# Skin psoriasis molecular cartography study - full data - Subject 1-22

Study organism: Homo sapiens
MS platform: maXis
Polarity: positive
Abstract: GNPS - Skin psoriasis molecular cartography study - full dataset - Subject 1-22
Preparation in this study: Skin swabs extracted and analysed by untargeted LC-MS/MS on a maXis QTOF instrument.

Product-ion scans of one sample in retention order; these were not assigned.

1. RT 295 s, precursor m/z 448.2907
[105.0689, 28] [125.1028, 40] [133.0648, 100] [134.0698, 49] [151.1185, 39] [156.0680, 39] [173.0621, 29] [175.1211, 31] [183.0834, 28] [191.0962, 31] [203.1326, 38] [220.1666, 24] [227.1272, 59] [243.1633, 39] [245.1268, 30] [271.1242, 26] [279.1301, 25] [281.1298, 27] [290.2183, 35] [297.1373, 29] [322.2366, 28] [322.2865, 29] [335.2042, 28] [347.0670, 29] [351.2062, 34] [385.2461, 26] [395.3174, 29] [411.2684, 29] [412.2990, 35] [413.2626, 25] [429.1894, 25] [429.2678, 28] [431.2841, 26] [433.1770, 43] [433.2101, 32] [434.1705, 36]

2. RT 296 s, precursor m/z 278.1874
[95.0454, 55] [95.0939, 38] [129.0739, 52] [162.9673, 54] [167.1096, 47] [167.8145, 56] [181.0742, 47] [190.1109, 37] [191.0962, 76] [192.0923, 36] [192.1392, 50] [195.0990, 46] [196.9917, 46] [199.0671, 64] [205.0182, 45] [205.0837, 37] [217.1652, 28] [225.0217, 44] [225.1589, 62] [233.1240, 32] [241.1969, 40] [247.1061, 63] [261.0493, 51] [261.1842, 29] [262.0974, 27] [278.1857, 100]

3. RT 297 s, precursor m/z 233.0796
[155.1058, 39] [181.1223, 36] [191.1099, 37] [211.1057, 50] [219.2736, 39] [229.9961, 40] [233.0810, 100]

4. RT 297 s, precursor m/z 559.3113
[87.0444, 52] [111.0798, 50] [123.0840, 64] [125.1005, 49] [141.0878, 44] [157.0878, 51] [161.0997, 52] [162.0372, 49] [181.0848, 48] [183.1075, 100] [189.0406, 49] [209.0513, 49] [211.1693, 52] [227.1292, 42] [235.0920, 40] [240.1359, 43] [255.1790, 41] [325.2481, 41] [335.1894, 41] [351.2177, 43] [355.1612, 41] [370.8523, 40] [373.2104, 46] [375.2178, 40] [399.1985, 81] [427.2926, 40] [441.2365, 45] [468.1169, 45] [471.2274, 43] [487.2595, 55] [522.3065, 40] [525.3077, 50] [527.3160, 40] [527.4987, 49] [543.2571, 41] [559.3127, 60]

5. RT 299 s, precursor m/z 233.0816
[191.0798, 59] [203.0646, 30] [207.1759, 44] [214.1234, 50] [216.0447, 19] [217.1106, 43] [228.9633, 27] [233.0831, 100]

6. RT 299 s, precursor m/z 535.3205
[97.0972, 31] [104.1089, 40] [109.0693, 32] [129.0920, 46] [184.0719, 49] [189.1315, 31] [199.1292, 38] [201.0414, 42] [207.1301, 31] [214.1117, 35] [263.1251, 34] [309.9761, 35] [316.2873, 32] [324.2023, 39] [327.1872, 34] [373.2251, 34] [374.2303, 54] [391.2391, 31] [393.2155, 31] [401.1710, 33] [401.2316, 34] [433.2266, 52] [451.2734, 37] [457.1795, 31] [464.3227, 30] [485.3423, 31] [501.3230, 30] [502.3607, 35] [505.0063, 37] [515.2840, 36] [515.3227, 46] [516.3179, 31] [520.0150, 31] [533.2759, 42] [533.3080, 53] [535.3229, 100]

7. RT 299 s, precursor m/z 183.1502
[94.9272, 51] [95.0881, 57] [103.0548, 51] [113.9625, 81] [125.9893, 32] [151.0086, 61] [155.0737, 51] [156.1381, 100] [157.1402, 47] [159.9677, 55] [162.0094, 64] [165.0881, 45] [166.0986, 100] [166.9966, 51] [183.1517, 100]

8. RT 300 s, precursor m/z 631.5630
[95.0455, 8] [118.0866, 9] [125.0584, 7] [133.1002, 11] [143.1021, 7] [177.0601, 7] [195.0990, 7] [237.1603, 8] [250.2561, 11] [251.1274, 6] [251.2598, 10] [263.2542, 6] [278.2395, 8] [280.2613, 36] [281.2701, 9] [298.2751, 11] [299.2830, 8] [305.1433, 8] [316.2856, 100] [316.3471, 10] [317.2870, 16] [317.3379, 8] [335.1351, 7] [337.2383, 7] [373.1646, 8] [411.1831, 10] [415.2387, 9] [427.2642, 9] [441.2410, 7] [488.1379, 8] [532.2766, 7] [560.3719, 9] [595.3184, 7] [597.2759, 8] [597.3393, 7] [605.3974, 7]

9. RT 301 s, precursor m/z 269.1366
[105.0644, 8] [121.0996, 14] [123.1184, 12] [152.9569, 10] [167.1019, 11] [187.1458, 15] [187.8536, 4] [195.7687, 6] [200.0419, 8] [219.1295, 15] [223.1648, 12] [235.2079, 12] [241.9941, 19] [251.2013, 10] [253.1444, 3] [267.1584, 8] [269.1382, 100]

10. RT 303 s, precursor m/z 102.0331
[79.0147, 69] [88.0236, 85] [97.0262, 100]

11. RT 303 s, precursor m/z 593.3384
[115.0771, 38] [125.0948, 38] [132.9418, 34] [149.0968, 38] [159.0848, 39] [171.1060, 63] [194.0312, 38] [195.1363, 35] [201.1454, 34] [227.1242, 100] [228.1384, 78] [229.0894, 32] [229.1486, 58] [233.1573, 35] [239.1449, 37] [245.1413, 53] [289.1894, 33] [295.1323, 37] [308.1305, 31] [323.1361, 34] [365.2057, 32] [379.2038, 31] [387.2017, 62] [415.2359, 42] [433.2592, 38] [439.2847, 60] [521.3448, 36] [539.2841, 38] [540.3323, 37] [543.4977, 35] [555.3144, 33] [559.3787, 32] [591.2842, 47] [591.4046, 32] [591.4689, 35] [593.3341, 38]

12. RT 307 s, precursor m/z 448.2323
[105.0732, 26] [107.0832, 18] [109.0651, 19] [133.0648, 90] [134.0698, 13] [143.0046, 17] [165.0951, 14] [172.0983, 19] [189.0887, 14] [189.1052, 14] [197.1200, 15] [227.0631, 17] [227.1410, 16] [234.1055, 15] [259.1512, 16] [261.1455, 14] [272.1660, 16] [295.2077, 14] [297.1330, 100] [297.1749, 15] [297.1989, 14] [297.8916, 18] [298.1399, 14] [305.2100, 15] [343.6644, 15] [349.1960, 14] [378.1425, 19] [385.1953, 15] [389.2323, 17] [400.1880, 16] [401.1947, 16] [411.2353, 14] [413.2574, 14] [429.2422, 31] [431.1972, 13] [446.2198, 14]
